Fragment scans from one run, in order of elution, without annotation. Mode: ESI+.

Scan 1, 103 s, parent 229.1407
101.0595 | 84;
111.0439 | 100;
129.0545 | 15;
229.1419 | 2

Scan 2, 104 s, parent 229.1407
101.0596 | 100;
102.9634 | 3;
111.0439 | 100;
129.0547 | 15

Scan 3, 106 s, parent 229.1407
101.0597 | 100;
111.0438 | 85;
129.0549 | 16;
141.0901 | 4

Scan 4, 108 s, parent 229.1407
101.0595 | 94;
111.0437 | 100;
115.0365 | 4;
129.0545 | 15

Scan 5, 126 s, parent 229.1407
101.0597 | 100;
111.0439 | 83;
115.0369 | 5;
129.0547 | 23

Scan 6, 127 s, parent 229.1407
101.0598 | 93;
101.9631 | 2;
111.0438 | 100;
129.0541 | 11

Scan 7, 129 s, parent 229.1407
101.0597 | 100;
111.0440 | 91;
115.0363 | 3;
129.0550 | 16

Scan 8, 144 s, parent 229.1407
101.0597 | 89;
111.0440 | 100;
115.0368 | 19;
129.0547 | 25

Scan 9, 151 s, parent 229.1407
101.0597 | 100;
111.0439 | 92;
129.0545 | 17;
141.0918 | 5

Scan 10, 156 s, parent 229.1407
101.0599 | 100;
111.0439 | 100;
123.0825 | 3;
129.0549 | 16

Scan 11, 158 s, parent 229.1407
101.0597 | 100;
111.0442 | 89;
129.0542 | 16

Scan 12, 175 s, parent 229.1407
101.0597 | 100;
111.0441 | 99;
123.0797 | 5;
129.0545 | 19

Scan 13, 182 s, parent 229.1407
101.0599 | 89;
111.0440 | 100;
129.0549 | 19;
141.0910 | 4

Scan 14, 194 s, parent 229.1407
101.0595 | 86;
111.0440 | 100;
129.0541 | 11;
146.9744 | 4

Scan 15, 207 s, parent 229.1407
101.0598 | 91;
107.0863 | 5;
111.0439 | 100;
129.0549 | 12

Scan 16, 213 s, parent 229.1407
101.0597 | 94;
109.0648 | 4;
111.0439 | 100;
129.0553 | 16

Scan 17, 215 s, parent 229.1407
101.0597 | 100;
111.0440 | 95;
129.0551 | 17;
147.1172 | 5

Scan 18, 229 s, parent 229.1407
101.0594 | 88;
111.0445 | 100;
129.0446 | 3;
129.0539 | 14

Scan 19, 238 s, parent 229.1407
101.0600 | 100;
111.0440 | 84;
129.0446 | 5;
129.0549 | 24

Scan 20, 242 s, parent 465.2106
419.2042 | 18;
437.2133 | 4;
438.2012 | 11;
465.2111 | 100

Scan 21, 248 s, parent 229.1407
101.0597 | 100;
111.0439 | 99;
123.0797 | 5;
129.0545 | 15;
229.1429 | 6

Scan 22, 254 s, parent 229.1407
101.0596 | 100;
111.0436 | 82;
129.0552 | 14;
146.9732 | 5;
229.1427 | 27

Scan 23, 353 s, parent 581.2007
111.0440 | 8;
335.0909 | 4;
349.1055 | 6;
373.1081 | 10;
391.1160 | 10;
417.1372 | 6;
435.1429 | 12;
481.1484 | 5;
483.1449 | 4;
501.1534 | 5;
519.1666 | 8;
521.1738 | 9;
527.1740 | 4;
535.1900 | 13;
539.1906 | 4;
545.1806 | 60;
563.1902 | 100;
581.1970 | 64

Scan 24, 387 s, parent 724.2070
111.0436 | 6;
492.1116 | 10;
516.1126 | 8;
534.1208 | 13;
560.1386 | 4;
578.1489 | 8;
595.1594 | 4;
601.1575 | 4;
602.1565 | 4;
626.1493 | 4;
644.1572 | 6;
664.1858 | 4;
670.1690 | 4;
683.1612 | 3;
688.1865 | 3;
706.1952 | 100;
724.2059 | 86

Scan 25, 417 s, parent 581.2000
111.0444 | 6;
349.1005 | 4;
389.0660 | 7;
391.1074 | 6;
409.1183 | 7;
417.1281 | 2;
435.1413 | 5;
451.1372 | 2;
467.1340 | 5;
469.1482 | 2;
501.1467 | 4;
519.1564 | 5;
521.1683 | 9;
534.1901 | 2;
535.1873 | 26;
545.1810 | 10;
563.1840 | 52;
581.1930 | 100

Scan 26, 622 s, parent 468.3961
133.0857 | 35;
177.1118 | 26;
195.1232 | 6;
239.1505 | 3;
283.1753 | 74;
311.2944 | 15;
328.3207 | 24;
368.3526 | 100;
412.3793 | 3

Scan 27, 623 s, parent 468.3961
133.0856 | 35;
177.1119 | 24;
184.1695 | 1;
195.1229 | 7;
221.1382 | 2;
239.1490 | 7;
283.1750 | 100;
311.2944 | 12;
328.3211 | 11;
368.3524 | 59;
412.3818 | 3

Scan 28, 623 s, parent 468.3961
133.0857 | 37;
177.1120 | 23;
195.1227 | 5;
221.1393 | 2;
239.1488 | 5;
283.1752 | 100;
311.2941 | 11;
328.3215 | 13;
368.3529 | 59;
394.3744 | 1;
412.3819 | 2

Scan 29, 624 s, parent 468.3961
133.0858 | 43;
177.1122 | 25;
195.1223 | 6;
221.1384 | 2;
239.1484 | 4;
265.1638 | 1;
283.1750 | 100;
311.2937 | 7;
328.3212 | 5;
368.3520 | 32;
412.3777 | 1

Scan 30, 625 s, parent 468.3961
133.0858 | 36;
177.1118 | 25;
195.1226 | 4;
221.1378 | 3;
239.1491 | 4;
283.1750 | 100;
311.2949 | 5;
328.3206 | 4;
368.3520 | 24

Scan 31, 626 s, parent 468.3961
133.0857 | 36;
177.1118 | 29;
195.1230 | 7;
221.1389 | 3;
239.1488 | 8;
265.1644 | 1;
283.1750 | 100;
311.2947 | 3;
328.3204 | 2;
368.3524 | 12

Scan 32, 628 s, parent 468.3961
133.0855 | 39;
151.0971 | 1;
177.1122 | 29;
195.1225 | 6;
221.1380 | 2;
239.1485 | 6;
265.1648 | 1;
283.1749 | 100;
311.2938 | 2;
328.3194 | 1;
368.3522 | 8;
451.3614 | 2

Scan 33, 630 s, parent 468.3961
133.0857 | 39;
151.0954 | 1;
177.1120 | 26;
195.1218 | 7;
221.1392 | 2;
239.1490 | 7;
265.1638 | 1;
283.1754 | 100;
311.2920 | 1;
328.3216 | 2;
368.3530 | 7;
468.3951 | 1

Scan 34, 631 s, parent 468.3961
133.0857 | 36;
177.1116 | 24;
195.1225 | 5;
221.1385 | 3;
239.1497 | 6;
265.1648 | 2;
283.1753 | 100;
311.2959 | 1;
328.3225 | 1;
368.3526 | 8

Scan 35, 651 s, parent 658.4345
133.0857 | 13;
177.1117 | 9;
221.1383 | 3;
223.1546 | 2;
265.1647 | 5;
309.1898 | 5;
353.2196 | 2;
371.2281 | 3;
415.2563 | 5;
441.2667 | 2;
459.2799 | 100;
617.0958 | 5;
641.4809 | 5

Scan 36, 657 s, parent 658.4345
133.0849 | 13;
177.1123 | 12;
221.1382 | 7;
265.1643 | 3;
309.1912 | 2;
353.2159 | 3;
371.2290 | 5;
415.2538 | 5;
441.2671 | 2;
459.2802 | 100;
641.4849 | 5

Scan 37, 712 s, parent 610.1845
147.0646 | 1;
221.0844 | 15;
266.9997 | 2;
281.0513 | 11;
355.0701 | 100;
371.1004 | 5;
400.9856 | 2;
415.0364 | 5;
489.0561 | 3;
577.1262 | 3;
610.1844 | 37

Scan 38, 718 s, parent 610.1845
221.0842 | 14;
266.9987 | 2;
281.0510 | 11;
299.0616 | 1;
355.0701 | 100;
371.1010 | 5;
400.9852 | 2;
415.0370 | 5;
489.0548 | 3;
577.1258 | 3;
610.1842 | 35

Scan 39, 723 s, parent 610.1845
221.0846 | 14;
266.9990 | 2;
281.0513 | 11;
299.0620 | 1;
355.0700 | 100;
371.1006 | 5;
400.9837 | 2;
415.0377 | 4;
489.0534 | 2;
577.1267 | 3;
610.1844 | 36

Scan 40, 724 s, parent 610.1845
221.0845 | 12;
266.9993 | 2;
281.0510 | 11;
355.0701 | 100;
371.1007 | 5;
400.9848 | 2;
415.0376 | 5;
489.0547 | 3;
577.1247 | 3;
593.1586 | 1;
610.1841 | 38

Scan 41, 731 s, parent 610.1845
221.0844 | 13;
266.9990 | 2;
281.0510 | 10;
355.0701 | 100;
371.1009 | 5;
400.9841 | 2;
415.0368 | 5;
489.0552 | 3;
577.1279 | 2;
610.1843 | 36

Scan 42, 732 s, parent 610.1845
221.0845 | 14;
266.9981 | 2;
281.0513 | 10;
299.0606 | 2;
355.0702 | 100;
371.1012 | 4;
400.9854 | 2;
415.0356 | 5;
489.0549 | 3;
577.1272 | 3;
610.1848 | 38

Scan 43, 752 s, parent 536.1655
147.0653 | 7;
149.0450 | 2;
221.0845 | 7;
223.0638 | 2;
281.0513 | 100;
297.0829 | 3;
299.0617 | 10;
326.9654 | 4;
341.0180 | 10;
359.0288 | 1;
415.0364 | 28;
439.2037 | 2;
453.7856 | 8;
471.7966 | 1;
495.2649 | 6;
503.1078 | 26;
519.1392 | 8;
536.1663 | 4

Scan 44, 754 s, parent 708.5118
495.2636 | 2;
551.3295 | 4;
607.3914 | 23;
663.4541 | 100;
708.5114 | 37

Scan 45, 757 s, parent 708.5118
495.2663 | 2;
551.3285 | 4;
607.3918 | 22;
663.4543 | 100;
665.4597 | 1;
708.5118 | 33

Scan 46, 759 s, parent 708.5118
495.2661 | 2;
551.3282 | 5;
607.3913 | 24;
663.4539 | 100;
665.4597 | 1;
708.5115 | 32

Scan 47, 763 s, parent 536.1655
147.0656 | 9;
149.0447 | 2;
221.0841 | 8;
223.0640 | 3;
281.0511 | 100;
297.0833 | 3;
299.0618 | 10;
326.9660 | 4;
341.0181 | 11;
359.0284 | 1;
383.1409 | 2;
415.0368 | 30;
439.2032 | 14;
495.2666 | 58;
503.1078 | 28;
519.1377 | 7;
536.1656 | 4

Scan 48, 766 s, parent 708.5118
495.2662 | 2;
551.3296 | 6;
607.3916 | 28;
663.4545 | 100;
663.4952 | 3;
663.5236 | 2;
665.4599 | 1;
708.5120 | 30

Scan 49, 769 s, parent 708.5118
495.2666 | 2;
551.3288 | 7;
607.3914 | 30;
663.4546 | 100;
663.4953 | 4;
663.5242 | 2;
665.4595 | 1;
708.5115 | 29

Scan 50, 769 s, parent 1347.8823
685.4358 | 42;
1347.8770 | 100;
1347.8953 | 71

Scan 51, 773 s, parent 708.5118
495.2665 | 2;
551.3289 | 7;
607.3914 | 29;
663.4545 | 100;
663.4946 | 4;
663.5241 | 2;
665.4607 | 1;
708.5117 | 30

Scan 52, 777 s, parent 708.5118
495.2662 | 2;
551.3289 | 6;
607.3913 | 27;
663.4545 | 100;
663.4956 | 2;
663.5246 | 1;
665.4609 | 2;
708.5119 | 32

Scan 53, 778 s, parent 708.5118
495.2654 | 2;
551.3282 | 5;
607.3912 | 26;
663.4541 | 100;
663.4956 | 2;
663.5246 | 1;
665.4595 | 1;
708.5118 | 32

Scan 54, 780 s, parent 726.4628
685.4334 | 100;
685.6347 | 2

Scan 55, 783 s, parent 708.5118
495.2656 | 2;
551.3287 | 5;
607.3911 | 23;
663.4539 | 100;
665.4602 | 1;
708.5116 | 34

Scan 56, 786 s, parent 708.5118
495.2648 | 2;
551.3294 | 4;
607.3915 | 22;
663.4537 | 100;
708.5118 | 34

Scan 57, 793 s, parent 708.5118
495.2682 | 1;
551.3277 | 5;
607.3907 | 20;
663.4538 | 100;
708.5115 | 38

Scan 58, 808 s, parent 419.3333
107.0490 | 96;
121.0293 | 2;
121.0652 | 4;
149.0230 | 100;
149.0599 | 17;
167.0334 | 3;
167.0693 | 1

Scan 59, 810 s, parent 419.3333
107.0491 | 100;
121.0283 | 3;
121.0644 | 7;
149.0229 | 89;
149.0594 | 14;
167.0330 | 3

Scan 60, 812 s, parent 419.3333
107.0491 | 100;
121.0277 | 2;
121.0644 | 4;
149.0232 | 77;
149.0592 | 15;
167.0347 | 2;
336.8882 | 1

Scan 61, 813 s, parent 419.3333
107.0490 | 100;
121.0261 | 1;
121.0652 | 4;
127.1484 | 1;
149.0232 | 61;
149.0593 | 17;
167.0321 | 2

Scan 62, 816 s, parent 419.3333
107.0492 | 100;
121.0636 | 3;
149.0228 | 44;
149.0593 | 16;
167.0322 | 1;
167.0704 | 2;
336.8904 | 2

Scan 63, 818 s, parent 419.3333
107.0491 | 100;
121.0640 | 5;
149.0228 | 42;
149.0591 | 15;
336.8895 | 1

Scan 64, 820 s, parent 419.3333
107.0491 | 100;
121.0641 | 5;
149.0230 | 50;
149.0590 | 15

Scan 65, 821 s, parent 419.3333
107.0492 | 100;
121.0648 | 4;
149.0232 | 42;
149.0591 | 17;
167.0702 | 1

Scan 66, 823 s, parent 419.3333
107.0491 | 100;
121.0642 | 7;
149.0231 | 36;
149.0593 | 16

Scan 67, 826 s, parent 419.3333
107.0491 | 100;
121.0642 | 4;
149.0226 | 27;
149.0601 | 17

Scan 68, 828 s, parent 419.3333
107.0491 | 100;
121.0640 | 4;
149.0229 | 36;
149.0593 | 16;
167.0335 | 2

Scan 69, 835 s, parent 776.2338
149.0444 | 2;
167.0541 | 2;
221.0854 | 3;
223.0633 | 8;
281.0512 | 19;
297.0823 | 12;
341.0191 | 6;
355.0698 | 32;
371.1018 | 100;
389.1121 | 3;
429.0884 | 29;
445.1204 | 50;
503.1082 | 34;
519.1375 | 9;
741.1944 | 5;
776.2325 | 6

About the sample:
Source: Streptomyces sp. MBT84
Acquired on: Shimadzu 9030 QTOF mass spectrometer
Study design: Streptomyces sp. MBT84 was grown on minimal medium agar with or without catechol to test whether catechol elicits expression of biosynthetic gene clusters. Extracts were profiled by LC-MS/MS and molecular networking, alongside medium blanks.
Run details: treatment: control (no catechol); time: 5 days; material: agar culture extract; medium: minimal medium agar with 1% glycerol, 0.5% mannitol, 25 mM TES
Data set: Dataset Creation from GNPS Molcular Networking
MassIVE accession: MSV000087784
